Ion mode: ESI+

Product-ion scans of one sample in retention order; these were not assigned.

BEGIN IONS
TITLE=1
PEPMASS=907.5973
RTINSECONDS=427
87.0807 1
101.0605 1
133.0857 1
169.1901 1
177.1114 1
184.0733 1
215.1215 1
257.2451 1
309.2831 1
310.2778 1
625.3431 1
845.6310 1
846.6298 1
903.6446 2
904.5575 1
904.6570 2
905.5702 1
905.6560 1
907.5974 100
END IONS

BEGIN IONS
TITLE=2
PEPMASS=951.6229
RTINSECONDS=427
89.0600 1
127.1459 1
133.0870 1
177.1121 1
183.2132 1
272.2673 1
278.2210 1
309.2674 1
310.2843 1
669.3691 1
889.6609 1
930.6423 1
947.5902 1
947.6663 2
948.6818 1
949.5796 1
949.6235 1
951.6236 100
END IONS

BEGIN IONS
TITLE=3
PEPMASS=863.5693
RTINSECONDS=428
85.0997 1
89.0600 3
133.0869 2
169.1972 1
177.1131 1
183.2160 1
227.2423 1
239.1405 1
285.2803 1
293.2063 1
303.1823 1
307.2592 1
309.2694 1
310.2814 1
329.2982 1
330.3157 1
359.3126 1
517.3201 1
581.3130 1
801.5872 1
802.1091 1
859.6108 1
860.4980 1
860.6014 1
861.0358 1
861.5084 1
861.5759 1
863.5707 100
END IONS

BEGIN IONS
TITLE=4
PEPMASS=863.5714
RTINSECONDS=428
89.0593 1
133.0854 2
177.1102 1
183.2115 1
309.2813 1
310.2806 1
581.3074 1
801.5963 1
845.6097 1
859.5445 1
859.6310 2
860.5405 1
860.6245 1
861.5394 1
861.5745 1
863.5699 100
END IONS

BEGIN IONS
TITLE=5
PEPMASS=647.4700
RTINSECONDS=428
89.0647 1
133.0871 2
177.1118 1
184.0726 1
191.1273 1
371.2269 1
644.4434 1
645.4564 2
647.4702 100
END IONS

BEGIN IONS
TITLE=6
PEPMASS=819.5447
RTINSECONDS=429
85.1020 1
89.0594 3
101.0604 1
133.0850 1
177.1134 2
178.1154 1
183.2096 2
215.1273 1
257.2529 1
283.2551 1
309.2815 1
310.2757 1
323.2016 1
329.3022 1
433.2346 1
440.2609 1
537.2860 2
618.8784 1
623.3268 1
757.5586 1
801.5855 1
815.5839 1
816.5222 1
816.5925 1
817.0147 1
817.5280 1
817.8326 1
819.5435 100
END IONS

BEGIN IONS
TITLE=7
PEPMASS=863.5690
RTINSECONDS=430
89.0587 2
99.1165 1
103.0745 1
133.0836 1
149.0940 1
177.1084 2
183.2134 1
221.1315 1
235.1531 1
271.2646 1
272.2636 1
309.2789 2
310.2770 1
315.2914 1
329.3028 1
465.3785 1
509.4029 1
581.3152 1
859.4831 1
859.6351 1
860.5508 1
860.6295 2
861.5401 2
861.6218 1
863.5701 100
END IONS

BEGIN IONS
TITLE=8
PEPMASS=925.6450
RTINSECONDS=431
87.0427 1
155.1073 1
177.1081 1
309.2792 3
311.2974 1
479.3483 1
503.3767 1
863.5916 1
864.5812 1
867.5886 1
921.5751 4
921.6765 2
922.0041 2
922.5800 3
922.6434 1
922.6886 1
923.0235 1
923.0789 1
923.5790 3
925.6436 100
END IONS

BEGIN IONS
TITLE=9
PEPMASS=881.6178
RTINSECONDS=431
89.0613 1
177.1123 1
309.2796 6
310.2147 1
310.2769 1
590.4910 1
819.5391 1
820.5576 1
823.5623 1
877.5484 4
877.6594 2
878.5542 4
878.6681 1
879.4785 1
879.5682 3
881.6172 100
END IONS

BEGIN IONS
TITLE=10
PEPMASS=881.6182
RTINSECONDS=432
222.1422 1
239.1503 1
277.1573 1
309.2782 4
623.4778 1
819.5514 1
823.5844 1
877.4903 1
877.5559 3
877.6633 1
878.5500 2
878.6259 1
878.6678 1
879.4895 1
879.5631 2
881.6182 100
END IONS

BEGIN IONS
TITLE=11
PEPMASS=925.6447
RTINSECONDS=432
123.1095 1
215.1256 1
309.2759 2
397.2918 1
581.3256 1
743.4448 1
921.5830 3
921.6964 2
921.7692 1
922.0222 1
922.5857 3
922.7008 1
923.5814 2
923.6310 2
925.6440 100
END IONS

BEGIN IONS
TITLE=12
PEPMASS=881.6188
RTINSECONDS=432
133.0809 1
216.1319 1
283.2631 1
309.2786 2
467.3728 1
820.5561 1
877.5544 2
877.6622 2
878.5212 1
878.5643 1
878.6746 1
879.5493 2
880.0250 1
881.6175 100
END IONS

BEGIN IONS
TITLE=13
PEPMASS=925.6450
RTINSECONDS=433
89.0595 1
125.0581 1
145.0626 1
169.1255 1
307.2642 1
309.2824 2
467.2709 1
905.5939 1
921.5880 2
921.6802 3
922.0016 2
922.5535 2
922.6885 1
923.0347 1
923.1489 1
923.6062 3
923.7126 1
924.0680 1
925.6447 100
END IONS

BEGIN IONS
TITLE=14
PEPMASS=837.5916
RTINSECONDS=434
89.0599 1
133.0867 1
283.2632 1
309.2773 1
833.4841 1
833.5277 1
833.6249 1
834.0342 1
834.4894 1
834.6104 1
835.5231 1
835.5701 1
837.5907 100
END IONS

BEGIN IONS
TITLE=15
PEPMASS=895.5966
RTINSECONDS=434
89.0575 1
215.1238 1
221.1403 1
283.2669 1
284.2677 2
354.7256 1
381.2448 1
439.2501 1
639.3565 1
857.4380 1
891.0027 1
891.5123 1
891.5691 1
891.6338 1
892.5675 4
892.6481 1
893.0657 3
893.5683 3
893.6236 1
894.0775 1
895.6003 100
END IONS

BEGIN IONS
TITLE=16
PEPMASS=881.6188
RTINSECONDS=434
89.0589 1
133.0823 1
283.2617 1
309.2766 2
310.2803 1
877.5214 1
877.6687 1
878.0529 1
878.5522 2
878.6600 1
879.0430 1
879.5438 2
881.6178 100
END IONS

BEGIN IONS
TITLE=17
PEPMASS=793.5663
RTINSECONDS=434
89.0596 1
133.0883 1
133.0974 1
147.0811 1
177.1124 1
215.1211 1
271.1958 1
271.2647 1
283.2647 1
307.2618 1
309.2773 3
310.2873 1
373.2378 1
773.4572 1
789.3990 1
789.4467 1
789.4998 3
789.5932 1
790.0103 2
790.5104 3
790.6068 1
791.0040 1
791.4866 3
791.5594 3
791.6207 1
791.9677 1
792.0076 1
793.5637 100
END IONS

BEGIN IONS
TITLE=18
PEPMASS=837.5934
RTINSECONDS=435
89.0598 1
133.0791 1
284.2682 1
309.2772 1
833.4666 1
833.5349 1
833.6336 2
834.0012 1
834.5193 1
834.5650 1
834.6368 1
835.4646 1
835.5606 1
837.5908 100
END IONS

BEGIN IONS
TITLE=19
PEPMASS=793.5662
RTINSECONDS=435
81.0673 1
177.1145 1
184.0723 1
199.1341 1
279.1791 1
283.2607 2
309.2780 2
732.4965 1
789.5013 2
789.6246 1
790.4438 2
790.6209 1
791.4899 1
791.5342 1
791.9677 1
793.5637 100
END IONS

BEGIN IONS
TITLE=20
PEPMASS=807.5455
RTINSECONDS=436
133.0843 1
177.1155 1
184.0732 1
283.2636 1
284.2690 1
309.2807 1
551.3003 1
803.5977 1
804.4555 1
804.5161 3
804.5941 1
805.0204 2
805.5105 2
807.5449 100
END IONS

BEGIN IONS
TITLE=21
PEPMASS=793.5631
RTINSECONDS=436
89.0594 1
215.1310 1
283.2649 1
309.2785 1
310.2789 1
789.4512 1
789.5052 1
789.6083 1
790.0035 1
790.4374 1
790.5155 1
790.9708 1
791.4849 2
791.5432 2
791.9729 1
793.5639 100
END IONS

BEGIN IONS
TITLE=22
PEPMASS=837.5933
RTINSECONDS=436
133.0855 1
177.1151 1
199.1332 1
283.2610 1
309.2769 1
833.4783 1
833.5255 2
833.6281 2
834.0303 1
834.4716 1
834.5233 1
834.6245 1
835.4869 1
835.5540 1
837.5905 100
END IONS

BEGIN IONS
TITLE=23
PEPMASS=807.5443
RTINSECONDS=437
89.0606 1
184.0748 2
283.2610 2
284.2661 1
551.3051 1
803.5888 1
804.5151 5
804.5968 1
805.0132 3
805.5157 2
806.0175 1
807.5445 100
END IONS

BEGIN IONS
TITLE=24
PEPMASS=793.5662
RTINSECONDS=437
89.0598 1
215.1320 1
283.2647 1
309.2750 1
789.4232 1
789.5314 1
789.6182 1
790.0056 1
790.4520 1
790.5201 1
790.6056 1
790.9626 1
791.5086 2
791.5426 2
793.5652 100
END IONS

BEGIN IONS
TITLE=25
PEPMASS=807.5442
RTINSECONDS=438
89.0603 1
133.0861 1
184.0724 2
283.2627 2
284.2683 1
309.2818 1
551.3062 1
803.5120 1
803.5875 1
804.5124 5
804.5983 1
805.0175 3
805.5126 2
806.0164 1
807.5447 100
END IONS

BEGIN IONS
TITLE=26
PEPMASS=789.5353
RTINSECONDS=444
89.0591 2
133.0846 1
177.1098 1
283.2645 1
309.1970 1
309.2797 2
310.2823 1
311.2944 1
507.2755 1
785.5795 1
786.5345 1
786.5942 1
787.4919 1
789.5347 100
END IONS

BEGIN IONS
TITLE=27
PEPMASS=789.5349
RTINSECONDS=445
133.0982 1
183.2073 1
215.1252 1
283.2645 1
309.2792 2
310.2844 1
311.2901 1
507.2785 1
785.5729 2
786.6041 1
787.4944 1
787.5978 1
789.5346 100
END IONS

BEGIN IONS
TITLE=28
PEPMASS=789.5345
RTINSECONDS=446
89.0605 1
90.0623 1
133.0862 1
184.0732 1
227.2342 1
283.2702 1
309.2790 2
310.2863 2
311.2922 1
507.2729 1
771.5776 1
785.4980 1
785.5764 1
786.0010 1
786.6208 1
787.4907 1
787.5388 1
787.9957 1
789.5337 100
END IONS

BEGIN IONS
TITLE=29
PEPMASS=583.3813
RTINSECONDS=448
85.1022 1
89.0607 4
95.0876 1
102.0717 1
133.0854 4
135.1132 1
144.0746 2
155.1007 2
165.0944 1
166.0908 1
177.1123 3
187.1343 1
221.1377 1
265.1607 1
309.2817 2
310.2857 2
311.2941 14
312.2993 3
313.2997 2
319.1373 10
431.2533 1
525.3796 5
573.8984 1
580.3421 1
580.3974 2
581.3586 1
581.8742 2
583.3832 100
END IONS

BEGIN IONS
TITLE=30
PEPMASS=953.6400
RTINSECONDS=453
89.0596 1
133.0774 1
199.1289 1
215.1299 1
309.2901 1
311.2995 1
312.3028 2
337.2718 1
351.2704 1
523.3671 1
524.3631 1
669.3626 1
670.3725 1
895.6557 1
949.5457 1
949.6129 2
949.6744 3
950.5746 1
950.6422 1
950.6807 1
950.7250 1
951.6412 2
952.0988 1
953.6397 100
END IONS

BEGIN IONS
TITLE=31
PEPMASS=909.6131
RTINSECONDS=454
109.0980 1
133.0835 1
159.1136 1
215.1217 1
309.2755 1
311.2842 1
311.3029 1
312.2950 1
523.3626 1
845.6536 1
905.5648 2
905.6277 2
906.5783 1
906.6251 1
906.7087 1
907.0807 1
907.5948 3
907.6950 1
908.0789 3
909.6146 100
END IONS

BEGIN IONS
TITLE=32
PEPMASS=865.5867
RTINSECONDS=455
89.0587 2
121.1010 1
133.0784 1
137.1003 1
215.1265 1
229.1144 1
283.2625 1
309.2785 2
310.2884 1
311.2911 2
312.2952 1
353.2367 1
504.3912 1
521.3313 1
566.2997 1
581.3137 2
582.2971 1
582.3347 1
641.4196 1
861.5724 2
861.6331 2
862.0226 1
862.5271 3
862.6321 1
863.0162 1
863.5503 7
864.0486 8
865.5870 100
END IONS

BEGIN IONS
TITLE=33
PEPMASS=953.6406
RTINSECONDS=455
89.0576 1
133.0849 1
199.1284 1
263.2581 1
309.2798 1
311.2974 2
312.3003 1
313.3000 1
481.3475 1
523.3586 1
669.3673 1
949.6078 2
949.6853 1
950.5699 1
950.6345 1
951.5227 1
951.6049 1
951.6641 1
953.6391 100
END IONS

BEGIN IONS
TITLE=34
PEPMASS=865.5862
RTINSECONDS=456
89.0595 1
193.1148 1
199.1282 1
309.2764 2
310.2867 1
311.2931 2
312.2921 1
381.3370 1
504.3363 1
569.3277 1
581.3295 1
861.5140 1
861.5636 2
862.0521 1
862.5430 2
862.6406 1
863.0328 2
863.5579 7
863.6567 1
864.0538 5
865.5873 100
END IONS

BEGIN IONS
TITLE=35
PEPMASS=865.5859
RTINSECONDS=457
133.0851 1
151.1141 1
201.1250 1
215.1233 1
259.1568 1
275.2812 1
283.2592 1
309.2808 2
310.2805 1
311.2885 1
312.2916 1
322.2366 1
477.3345 1
538.7946 1
581.3099 1
856.5258 1
861.5426 1
861.6476 1
861.8945 1
861.9808 1
862.0646 1
862.5150 2
862.5819 1
863.0385 1
863.5544 7
863.8885 1
864.0533 4
865.5869 100
END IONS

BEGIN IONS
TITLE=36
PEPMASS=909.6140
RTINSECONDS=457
89.0588 1
133.0837 1
223.2122 1
258.1810 1
275.2041 1
309.2816 1
311.2944 2
312.2964 1
313.1581 1
325.2733 1
421.2181 1
449.3268 1
625.3434 1
626.3399 1
674.1124 1
721.4903 1
864.5099 1
899.5309 1
905.0536 1
905.6048 2
906.5789 1
907.2830 1
907.5660 3
907.6249 2
908.0759 2
909.6146 100
END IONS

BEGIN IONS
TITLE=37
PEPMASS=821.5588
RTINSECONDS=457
89.0591 1
95.0867 1
99.1081 1
123.1157 1
167.1123 1
184.0706 1
199.1317 1
215.1281 1
269.1361 1
283.2641 2
309.2749 3
311.2908 1
312.3001 1
366.2375 1
493.2664 1
537.3001 1
750.5285 1
817.4906 1
817.5517 2
817.6113 1
817.8428 1
818.0027 2
818.5269 2
819.0145 2
819.5276 13
819.8828 1
820.0283 14
821.5610 100
END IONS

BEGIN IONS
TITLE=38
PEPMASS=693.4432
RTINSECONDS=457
89.0616 7
121.1002 4
133.0839 2
133.1018 3
215.1256 3
227.2461 3
229.1397 2
239.0782 2
259.1155 3
280.2028 2
283.2620 6
309.2787 5
310.2833 2
311.2937 17
312.2977 3
417.3372 2
418.3731 2
435.3216 2
461.3867 2
663.4033 2
689.4813 30
689.9258 4
690.4010 5
690.4863 43
690.9623 7
691.4862 14
691.9135 2
693.4406 100
END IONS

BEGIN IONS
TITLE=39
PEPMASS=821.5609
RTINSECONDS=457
153.1637 1
199.1313 1
213.1103 1
215.1257 1
283.2712 1
309.2812 2
310.2850 1
311.2926 1
312.2957 1
321.2409 1
373.2338 1
473.2315 1
537.2878 1
800.6079 1
803.5719 1
817.4761 1
817.5480 3
817.5939 2
817.8515 1
818.0279 2
818.5196 2
818.6198 1
819.0067 2
819.4095 1
819.5245 13
819.9531 1
820.0347 9
821.5598 100
END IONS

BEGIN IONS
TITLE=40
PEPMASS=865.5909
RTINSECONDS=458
129.1312 1
133.0859 1
184.0690 1
187.1348 1
199.1324 1
215.1388 1
221.1458 1
309.2745 1
310.2925 1
311.3007 1
312.2922 1
601.8777 1
686.3895 1
709.4128 1
861.5109 2
861.5568 1
861.6467 1
861.6725 1
862.0558 1
862.5017 1
862.5455 2
862.6194 1
862.9164 1
862.9888 2
863.0596 1
863.5507 7
864.0499 3
865.5881 100
END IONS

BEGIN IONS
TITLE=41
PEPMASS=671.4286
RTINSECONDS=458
89.0598 6
133.0846 7
141.1626 2
146.0994 3
177.1141 6
187.0880 2
199.1162 3
210.1157 3
243.1573 2
283.2629 6
307.2623 2
309.2769 7
311.2969 15
312.2951 7
313.3101 2
321.2360 3
343.2386 2
525.2888 2
651.4639 2
652.4446 3
667.4001 2
667.9135 3
668.4285 6
668.9370 10
669.3474 4
669.4474 16
669.9178 9
671.4295 100
END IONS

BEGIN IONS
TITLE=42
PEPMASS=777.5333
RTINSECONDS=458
99.0800 1
133.0860 2
177.1086 2
184.0722 1
199.1272 2
215.1153 2
216.1301 1
239.1582 1
259.2014 1
277.2172 1
283.2626 3
309.2802 5
310.2839 2
311.2976 2
312.2961 1
415.1866 1
547.2701 1
719.4797 1
756.5543 1
773.4758 2
773.5217 2
773.8008 1
773.9938 2
774.4805 3
774.9855 3
775.5045 19
776.0013 18
777.5342 100
END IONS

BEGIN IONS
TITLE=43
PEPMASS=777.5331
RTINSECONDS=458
121.1025 1
133.0864 1
133.1008 1
171.1032 1
187.1377 1
199.1346 1
215.1262 3
227.1264 1
259.1136 1
283.2609 4
307.2688 1
309.2775 4
311.3001 1
312.2115 1
312.2941 1
339.2507 1
349.2072 1
455.2846 1
773.4747 2
773.9722 3
774.4961 5
774.5772 1
774.9576 2
774.9927 2
775.5016 24
775.8768 1
776.0020 19
777.5355 100
END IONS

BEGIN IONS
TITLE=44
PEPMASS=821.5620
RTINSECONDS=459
89.0593 1
172.0761 1
199.1326 2
201.1060 1
215.1284 1
283.2725 1
284.2574 1
309.2794 3
310.2863 1
311.2944 1
327.1997 1
336.9845 1
399.2611 1
748.9570 1
750.5800 1
763.5496 1
784.4963 1
800.5806 1
817.4950 2
817.5470 2
817.6053 1
817.9880 2
818.0537 1
818.5714 2
819.0110 3
819.5268 14
820.0366 6
821.5630 100
END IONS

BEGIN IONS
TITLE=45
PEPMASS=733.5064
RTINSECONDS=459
87.0452 1
121.0995 1
155.1051 1
177.1137 2
199.1313 3
201.1149 1
205.1469 1
215.1245 4
216.1306 1
227.1987 2
283.2625 3
284.2629 1
309.2799 8
310.2793 3
311.2902 2
449.2396 2
645.4754 1
729.4928 2
729.7912 3
729.9597 4
730.1240 1
730.4630 5
730.5321 2
730.9661 4
731.1299 2
731.4695 15
731.9775 10
733.5087 100
END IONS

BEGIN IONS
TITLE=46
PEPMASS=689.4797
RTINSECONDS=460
87.0448 2
89.0616 2
127.0766 2
133.0780 2
153.1211 1
184.0717 1
189.1163 2
199.1337 2
227.1987 2
233.1535 2
245.2288 2
254.1371 1
283.2628 5
309.2781 15
310.2780 2
311.2965 4
321.2471 3
391.2200 2
405.2080 2
453.2835 1
535.3763 2
561.3673 1
686.1028 3
686.4515 6
686.9422 5
687.4660 11
687.9596 2
689.4811 100
END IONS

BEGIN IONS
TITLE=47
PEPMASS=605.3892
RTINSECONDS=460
85.0693 2
89.0602 5
97.1022 3
133.0836 6
144.0726 2
174.0758 2
175.1336 2
185.1311 4
188.0921 2
189.1347 4
221.1369 3
283.2600 4
309.2769 3
311.2906 24
312.2985 5
320.1799 3
329.2243 2
594.3897 4
594.9197 4
601.4291 6
601.8672 5
602.3792 11
602.4330 53
602.9151 8
603.3767 14
603.4318 16
603.8829 7
605.3898 100
END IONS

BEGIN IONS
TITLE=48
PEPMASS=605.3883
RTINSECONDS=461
81.0691 2
89.0585 5
146.0912 3
177.1127 3
236.1494 2
240.1625 2
254.1427 4
298.1646 3
309.2758 4
310.2936 2
311.2935 22
312.2926 7
321.1512 2
408.3599 3
421.3640 2
437.3308 2
468.7364 2
545.2805 2
594.8979 3
601.4291 4
601.8729 3
602.4299 47
602.9083 7
603.3794 10
603.4261 13
603.8841 3
605.3885 100
END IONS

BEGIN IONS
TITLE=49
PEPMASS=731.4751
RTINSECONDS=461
89.0594 16
107.0835 5
133.0834 6
177.1127 5
199.1390 10
227.1311 5
239.1556 5
243.1207 5
253.1435 6
283.2541 15
301.1665 5
303.1755 5
309.2792 22
310.2812 6
311.2961 20
526.7886 5
626.2670 5
710.4658 8
727.7924 5
727.9498 14
728.1081 8
728.4669 10
728.5570 5
728.9557 14
729.4736 6
729.5380 7
729.9495 19
731.4714 100
END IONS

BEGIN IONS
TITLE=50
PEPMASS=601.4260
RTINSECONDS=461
89.0609 4
99.0418 2
133.0872 3
186.0793 2
199.1285 2
206.1296 2
215.1294 2
217.1128 2
221.1401 2
234.1853 2
267.2666 2
289.2037 2
293.2151 2
299.2003 2
309.2775 4
311.2966 15
312.2876 3
439.3569 3
444.3524 2
518.6757 2
571.3766 2
597.8987 2
598.3973 21
598.8926 14
599.3978 7
599.4496 6
599.8745 3
601.4269 100
END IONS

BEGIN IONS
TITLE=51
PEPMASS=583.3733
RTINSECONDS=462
89.0590 3
103.0787 3
117.0732 2
133.0842 4
134.0888 2
177.1072 2
188.1012 2
221.1457 2
241.1649 2
283.2689 2
309.2830 4
311.2924 22
312.2910 3
313.2805 2
416.8015 2
421.2405 2
522.3662 2
541.3940 2
572.8746 4
572.9099 3
580.3724 3
580.4341 4
580.8994 3
580.9506 3
581.3913 8
581.5081 3
581.8163 2
583.3749 100
END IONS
